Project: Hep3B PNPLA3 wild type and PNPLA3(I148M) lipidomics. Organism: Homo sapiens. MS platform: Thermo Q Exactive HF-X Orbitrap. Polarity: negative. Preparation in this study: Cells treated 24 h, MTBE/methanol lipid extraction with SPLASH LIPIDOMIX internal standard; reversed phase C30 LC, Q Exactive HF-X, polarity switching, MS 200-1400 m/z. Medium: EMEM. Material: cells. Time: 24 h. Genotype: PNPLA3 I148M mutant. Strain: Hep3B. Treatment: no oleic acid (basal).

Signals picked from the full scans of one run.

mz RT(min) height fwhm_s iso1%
249.0348 17.81 3.8e4 8 -
265.1479 17.82 3.9e4 56 -
878.6631 17.84 5.1e4 5 -
747.6306 17.86 2.8e5 4 -
523.5095 17.86 2.2e5 127 43
204.9399 17.86 1.5e5 149 -
1344.2693 17.86 1.3e5 4 91
241.9960 17.86 1.1e5 139 -
234.9291 17.86 9.7e4 109 -
312.1720 17.86 5.3e4 117 -
875.7132 17.86 4.6e4 21 -
757.6469 17.86 4.1e4 17 -
780.6714 17.87 1.6e5 5 44
1334.2407 17.87 1.1e5 5 104
700.0009 17.87 7.3e4 5 -
582.8803 17.87 7.2e4 5 -
689.3324 17.87 6.7e4 5 -
249.0313 17.87 5.7e4 14 -
854.6638 17.87 5.2e4 9 -
269.2124 17.87 4.8e4 23 -
288.1398 17.87 4.7e4 12 -
688.9562 17.87 4.5e4 9 -
430.9289 17.87 4.0e4 10 -
214.4654 17.89 1.3e5 6 -
202.9391 17.89 9.3e4 36 -
206.9420 17.89 5.5e4 35 -
728.5571 17.89 4.1e4 5 -
624.8683 17.89 3.9e4 14 -
302.8284 17.89 3.7e4 7 -
212.9988 17.89 3.6e4 11 -
852.6498 17.90 6.2e4 7 -
1393.9149 17.90 5.8e4 21 -
952.7074 17.92 9.7e4 5 80
929.6905 17.92 3.7e4 4 -
682.6374 17.93 4.4e4 5 -
873.7074 17.95 2.1e5 20 59
750.6242 17.95 4.4e4 4 -
248.8862 17.95 3.7e4 22 -
843.5926 18.01 1.2e5 36 59
721.5871 18.01 3.9e4 24 -
742.6316 18.04 6.7e4 88 -
788.6392 18.06 2.8e5 5 46
719.5863 18.06 1.0e5 151 -
896.6356 18.06 6.3e4 7 61
737.6416 18.06 4.6e4 6 -
720.6517 18.07 3.0e5 5 43
710.6220 18.07 5.2e4 4 -
762.6005 18.09 2.3e5 85 -
776.6394 18.09 1.0e5 6 -
1039.9026 18.09 5.1e4 7 60
708.6516 18.10 1.5e5 6 -
230.9313 18.10 7.9e4 103 -
673.4800 18.10 3.7e4 46 -
1343.9017 18.12 1.3e5 9 72
666.6415 18.15 7.9e4 5 42
734.6288 18.15 5.5e4 5 -
696.6517 18.17 2.7e5 6 52
764.6398 18.17 2.3e5 6 50
878.6646 18.17 7.6e4 7 69
686.6225 18.17 4.3e4 5 -
1391.8988 18.18 7.9e4 8 -
684.4561 18.18 4.4e4 6 57
859.5890 18.20 1.8e5 150 -
763.6039 18.21 1.2e5 85 -
1419.9296 18.21 1.1e5 15 81
1392.9021 18.23 6.8e4 9 -
720.5903 18.23 5.7e4 85 -
248.8899 18.26 4.0e4 26 -
1417.9152 18.29 1.4e5 8 81
697.4636 18.29 7.2e4 8 90
698.6236 18.31 9.5e4 6 43
1485.9019 18.31 5.4e4 8 78
795.5877 18.31 4.2e4 38 -
303.9134 18.31 3.5e4 57 -
1445.9454 18.32 1.4e5 15 89
696.6519 18.35 1.7e5 6 52
764.6398 18.35 9.7e4 4 56
1357.9178 18.35 4.3e4 11 66
248.8846 18.37 4.2e4 11 -
1511.9172 18.39 3.9e4 7 129
1443.9303 18.40 1.4e5 8 71
943.7203 18.40 4.0e4 8 -
706.6730 18.40 3.8e4 5 -
1013.7803 18.42 1.2e5 9 65
1472.9663 18.42 8.7e4 16 -
1039.7951 18.43 1.3e5 9 71
710.4713 18.43 6.3e4 8 104
748.6169 18.43 4.3e4 37 -
1383.9324 18.45 9.3e4 9 97
248.9482 18.45 4.8e4 52 -
942.7170 18.46 4.2e4 25 -
887.7225 18.48 1.7e5 25 -
713.6200 18.48 8.8e4 105 -
537.5252 18.49 2.2e5 118 42
820.7399 18.51 4.1e4 7 -
1469.9458 18.52 7.5e4 10 -
888.7257 18.54 1.2e5 21 32
764.6076 18.55 3.7e4 83 -
748.6457 18.57 2.8e5 5 50
1409.9488 18.57 1.4e5 7 87
1470.9498 18.57 5.7e4 9 137
670.6280 18.57 5.7e4 4 -
1345.9172 18.58 7.1e4 10 72
1097.8590 18.58 3.5e4 29 -
916.7020 18.60 1.1e5 35 56
1393.9135 18.60 7.9e4 10 -
874.6930 18.60 4.1e4 27 -
825.6328 18.62 3.9e4 44 -
848.6749 18.63 6.3e4 17 -
890.6863 18.65 1.1e5 22 -
712.6382 18.65 9.3e4 7 -
1394.9172 18.65 5.6e4 12 -
739.6588 18.65 4.6e4 7 74
1497.9762 18.65 3.7e4 12 111
676.6629 18.65 3.6e4 8 -
1435.9660 18.66 8.2e4 8 84
647.5112 18.67 3.6e4 34 -
891.6892 18.69 6.0e4 22 -
1419.9302 18.70 2.4e5 10 76
1487.9177 18.70 9.2e4 8 76
698.4713 18.70 9.0e4 5 74
1555.9069 18.72 4.7e4 10 97
552.5442 18.73 8.3e4 80 -
861.5930 18.75 4.6e4 70 -
1581.9186 18.76 5.4e4 8 -
249.0336 18.76 5.0e4 57 -
1011.8116 18.76 4.5e4 27 83
329.2332 18.76 3.6e4 52 -
820.7403 18.76 3.6e4 8 73
685.5059 18.78 4.9e4 62 -
840.6211 18.78 4.8e4 41 -
595.5676 18.78 3.8e4 47 -
285.2071 18.78 3.7e4 34 -
860.5909 18.79 1.1e5 89 -
711.4796 18.79 9.0e4 8 87
741.5691 18.79 4.3e4 32 -
1445.9457 18.81 3.1e5 9 95
1473.9763 18.81 1.6e5 14 77
657.4745 18.81 7.0e4 35 -
1582.9235 18.81 5.3e4 9 62
834.7553 18.81 4.1e4 4 -
659.4543 18.81 3.9e4 37 -
1513.9326 18.82 9.0e4 11 105
839.6187 18.82 6.3e4 85 -
214.4675 18.82 5.7e4 6 -
551.5409 18.84 1.9e5 88 -
716.6164 18.84 4.5e4 58 -
735.5818 18.85 2.3e5 156 -
1385.9493 18.85 8.3e4 11 72
812.5854 18.85 4.3e4 67 -
856.6800 18.85 4.3e4 7 -
1017.8370 18.85 4.0e4 54 -
462.3226 18.85 3.8e4 95 -
1607.9330 18.87 3.8e4 7 124
1471.9614 18.90 1.8e5 10 87
1539.9484 18.90 4.6e4 12 137
724.4866 18.91 6.6e4 10 95
724.6844 18.91 4.4e4 7 50
702.5873 18.93 7.2e4 94 -
816.6077 18.96 3.8e4 71 -
1411.9640 18.97 2.0e5 9 87
737.5805 18.97 8.9e4 128 52
967.8453 18.99 3.9e4 6 67
1475.9942 19.00 1.7e5 11 87
214.4678 19.02 4.3e4 5 -
1396.9342 19.03 3.8e4 15 -
1373.9472 19.05 1.4e5 12 84
1437.9805 19.05 1.3e5 9 108
1421.9454 19.06 1.2e5 14 89
248.8912 19.06 7.1e4 27 -
521.9133 19.06 5.2e4 11 -
1347.9322 19.06 5.0e4 8 68
651.6298 19.06 4.2e4 56 -
846.7561 19.09 1.2e5 10 54
820.7403 19.09 1.1e5 5 64
822.7553 19.10 1.2e5 5 53
699.4801 19.10 4.3e4 11 94
848.7706 19.12 1.2e5 5 49
1489.9356 19.12 3.6e4 16 89
712.4870 19.13 1.2e5 8 -
1515.9490 19.16 1.0e5 9 84
1447.9619 19.18 2.6e5 11 98
712.9893 19.18 8.0e4 7 -
407.1687 19.18 7.0e4 56 -
1583.9355 19.18 6.2e4 10 92
579.5722 19.19 1.7e5 101 -
736.5851 19.19 1.2e5 130 -
214.4642 19.19 6.0e4 35 -
582.5309 19.19 4.2e4 49 -
1651.9244 19.19 3.7e4 8 87
228.9055 19.21 3.7e5 248 -
565.5564 19.21 2.3e5 90 -
244.9005 19.21 8.3e4 119 -
473.2825 19.21 6.6e4 67 -
569.5141 19.21 5.4e4 73 -
1541.9633 19.22 8.4e4 10 -
245.9835 19.22 3.9e4 12 -
1473.9772 19.24 2.2e5 10 97
725.4950 19.24 7.5e4 11 85
623.5988 19.24 3.9e4 94 -
